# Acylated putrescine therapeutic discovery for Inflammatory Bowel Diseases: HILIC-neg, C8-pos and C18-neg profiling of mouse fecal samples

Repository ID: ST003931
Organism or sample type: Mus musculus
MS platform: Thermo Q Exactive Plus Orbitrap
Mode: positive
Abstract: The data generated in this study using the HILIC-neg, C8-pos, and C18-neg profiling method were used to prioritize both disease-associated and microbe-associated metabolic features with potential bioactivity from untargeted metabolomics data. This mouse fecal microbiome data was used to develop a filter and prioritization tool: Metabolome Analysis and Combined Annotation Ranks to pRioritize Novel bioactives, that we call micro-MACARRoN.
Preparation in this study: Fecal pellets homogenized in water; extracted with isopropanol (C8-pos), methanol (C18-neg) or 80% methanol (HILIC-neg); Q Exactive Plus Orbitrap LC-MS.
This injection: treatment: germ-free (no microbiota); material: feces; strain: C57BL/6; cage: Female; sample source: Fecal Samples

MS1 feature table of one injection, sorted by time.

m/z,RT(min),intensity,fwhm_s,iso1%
864.696,11.61,4.5e5,4,-
599.502,11.61,3.5e5,3,52
939.695,11.61,3.0e5,4,66
961.933,11.61,2.5e5,6,-
1007.680,11.61,2.3e5,3,-
961.600,11.61,3.4e5,4,-
863.691,11.63,6.9e5,4,-
395.367,11.63,2.4e5,6,-
885.673,11.63,5.5e5,4,85
981.278,11.64,9.8e5,3,87
980.277,11.64,9.7e5,3,-
847.656,11.64,9.2e5,3,55
713.619,11.64,4.1e5,3,35
824.663,11.64,3.6e5,4,-
883.729,11.64,2.4e5,4,-
431.352,11.65,3.4e5,4,40
710.671,11.65,3.3e5,3,-
678.618,11.65,1.2e6,8,53
690.618,11.65,1.0e6,4,51
846.650,11.65,3.7e5,3,-
683.573,11.65,3.3e5,3,52
823.660,11.65,2.4e5,3,-
827.711,11.65,1.2e6,3,63
381.351,11.65,5.5e5,4,34
695.573,11.65,2.8e5,3,49
658.649,11.66,4.2e5,3,48
704.633,11.66,5.8e5,4,60
258.206,11.66,3.5e5,311,-
824.760,11.67,1.4e6,3,23
922.784,11.67,9.6e5,6,66
881.759,11.69,8.1e5,3,-
971.729,11.69,2.5e5,3,-
920.717,11.69,8.5e5,6,50
940.808,11.69,6.6e5,4,53
939.812,11.69,5.6e5,3,-
601.518,11.69,3.0e5,3,41
899.669,11.69,2.6e5,3,-
882.763,11.70,4.6e5,3,-
919.714,11.71,1.4e6,6,-
965.707,11.71,2.9e5,3,-
383.367,11.71,3.6e5,3,27
810.754,11.74,9.6e5,4,59
575.503,11.74,4.2e5,4,39
862.785,11.75,1.3e6,4,59
634.649,11.75,2.4e5,4,-
869.699,11.75,8.6e5,5,56
929.756,11.77,5.6e5,4,-
891.741,11.78,4.9e5,4,64
930.760,11.78,3.8e5,3,31
449.154,11.78,2.5e5,4,24
682.650,11.78,2.3e5,7,57
948.801,11.79,3.2e5,3,68
671.573,11.79,1.3e6,3,59
316.321,11.81,7.5e5,284,-
836.770,11.82,5.2e5,5,68
895.714,11.82,1.4e6,5,-
916.812,11.82,4.2e5,5,61
601.519,11.82,3.2e5,4,-
897.718,11.83,3.8e5,5,-
857.758,11.83,2.7e5,4,58
577.519,11.83,2.6e5,4,42
896.718,11.84,8.8e5,5,-
947.730,11.84,2.4e5,4,65
941.709,11.84,2.2e5,4,-
423.398,11.86,2.3e5,5,-
718.650,11.87,4.2e5,3,48
675.607,11.88,4.0e5,5,53
710.680,11.89,4.5e5,3,54
867.740,11.89,2.5e5,3,-
397.383,11.90,7.7e5,3,36
838.786,11.90,3.1e5,3,72
551.503,11.90,2.7e5,3,38
862.785,11.90,1.4e6,5,66
904.814,11.91,1.1e6,5,-
941.829,11.91,3.7e5,3,-
883.775,11.91,2.6e5,3,-
921.729,11.93,1.3e6,5,60
942.824,11.93,4.7e5,4,52
884.779,11.94,2.2e5,2,71
896.767,11.94,6.2e5,2,-
711.604,11.95,1.3e6,8,51
289.293,11.95,4.7e5,264,-
864.800,11.99,6.9e5,4,59
871.715,11.99,4.8e5,5,68
831.721,11.99,4.0e5,5,55
848.746,11.99,3.1e5,2,74
893.757,12.00,4.6e5,4,69
697.589,12.02,7.5e5,4,-
718.650,12.02,3.0e5,4,49
817.706,12.03,4.1e5,3,55
838.786,12.06,6.2e5,6,54
898.734,12.06,7.0e5,5,-
577.519,12.06,2.8e5,4,45
877.716,12.06,2.7e5,4,-
897.730,12.08,1.1e6,5,-
880.813,12.08,4.6e5,4,-
899.735,12.08,2.9e5,5,-
914.817,12.08,8.8e5,4,63
668.634,12.10,1.3e6,4,49
673.589,12.10,7.6e5,4,47
713.618,12.12,2.6e5,5,-
768.723,12.13,1.1e6,7,60
864.801,12.14,5.8e5,5,63
1054.297,12.14,7.2e5,3,93
916.831,12.15,9.5e5,5,-
924.749,12.16,5.1e5,6,43
855.813,12.17,3.2e5,8,36
923.745,12.17,8.7e5,6,-
917.835,12.17,7.1e5,5,33
677.623,12.17,3.0e5,5,53
603.535,12.17,2.5e5,4,-
665.623,12.18,2.6e5,4,53
912.686,12.18,2.3e5,6,58
385.383,12.19,3.2e5,4,33
661.589,12.20,3.2e5,5,49
715.579,12.20,3.6e5,6,-
656.634,12.20,3.1e5,4,-
687.605,12.21,9.6e5,6,-
708.665,12.23,1.1e6,9,54
890.817,12.23,9.5e5,5,63
895.773,12.24,3.2e5,4,71
949.760,12.25,2.2e5,3,83
713.621,12.26,8.4e5,5,48
688.608,12.27,4.8e5,11,-
384.371,12.28,6.1e5,5,-
829.707,12.30,4.3e5,5,-
431.352,12.31,1.1e6,4,33
853.703,12.31,1.1e6,5,56
852.697,12.31,7.1e5,5,-
830.713,12.32,5.7e5,5,-
843.779,12.32,2.5e5,4,28
892.832,12.32,3.1e5,5,61
899.747,12.33,3.3e5,5,68
916.833,12.34,5.2e5,5,67
842.775,12.34,3.4e5,5,-
954.848,12.34,5.7e5,6,64
959.804,12.35,2.5e5,6,62
710.680,12.38,2.6e5,5,-
399.399,12.39,6.2e5,4,31
679.639,12.39,5.3e5,4,48
717.594,12.39,2.4e5,5,48
281.247,12.39,2.3e5,5,-
675.605,12.40,1.3e6,5,52
670.650,12.40,1.2e6,5,47
848.749,12.40,3.8e5,4,68
925.762,12.41,3.8e5,5,68
918.848,12.42,3.2e5,4,60
722.681,12.47,5.2e5,5,50
727.636,12.47,6.1e5,5,54
914.704,12.50,2.4e5,6,-
936.808,12.50,9.8e5,5,34
689.621,12.52,2.9e5,5,52
684.666,12.52,2.7e5,4,44
885.788,12.58,4.8e5,5,64
880.833,12.59,1.1e6,5,64
918.849,12.59,2.4e5,6,67
956.865,12.62,9.7e5,5,71
961.820,12.62,5.4e5,5,66
677.621,12.62,3.4e5,5,50
920.859,12.66,8.0e5,5,75
925.814,12.66,2.5e5,5,82
907.852,12.67,1.0e6,5,34
982.880,12.68,2.8e5,6,75
911.804,12.69,8.1e5,5,67
703.637,12.73,7.1e5,5,52
698.681,12.73,5.0e5,4,56
399.399,12.74,2.9e5,5,29
933.868,12.78,8.5e5,5,-
937.820,12.78,7.5e5,5,65
932.865,12.80,1.3e6,5,-
934.872,12.80,2.9e5,5,23
927.830,12.80,3.4e5,5,77
227.183,12.80,3.0e5,309,-
922.874,12.81,1.1e6,5,68
423.399,12.83,2.2e5,9,-
397.383,12.85,3.9e5,7,-
958.880,12.89,6.5e5,6,69
963.835,12.89,4.4e5,6,60
984.896,13.02,5.2e5,5,66
989.851,13.02,2.9e5,5,70
409.383,13.04,3.0e5,8,-
266.173,13.06,5.1e5,131,-
353.266,13.10,2.6e5,123,-
694.743,13.15,2.5e5,7,-
270.243,13.20,2.8e5,164,-
960.896,13.21,5.2e5,6,66
965.851,13.21,3.2e5,6,69
409.312,13.26,5.0e5,125,-
360.324,13.29,1.3e6,107,-
986.911,13.33,3.1e5,6,-
988.921,13.37,1.2e6,5,-
990.928,13.37,3.7e5,4,24
994.880,13.37,3.6e5,5,41
989.924,13.38,9.3e5,5,-
993.876,13.38,5.2e5,5,-
243.215,13.45,1.0e6,206,-
278.245,13.45,5.7e5,105,19
306.277,13.47,8.9e5,107,-
285.298,13.48,1.1e6,353,-
250.178,13.48,1.0e6,94,-
296.219,13.48,8.0e5,113,-
288.922,13.48,5.1e5,133,-
361.327,13.48,3.5e5,104,-
220.934,13.48,3.1e5,124,-
282.905,13.48,2.9e5,106,-
417.369,13.52,4.8e5,119,-
298.042,13.54,2.3e5,116,-
409.383,13.54,5.1e5,7,33
995.892,13.55,5.6e5,5,89
252.045,13.58,2.2e5,96,-
282.204,13.65,5.7e5,126,-
257.267,13.68,6.7e5,350,-
294.920,13.79,8.5e5,124,-
497.377,14.11,2.3e5,129,-
409.383,14.16,4.1e5,11,37
1056.984,14.32,8.3e5,6,83
282.905,14.41,2.2e5,6,-
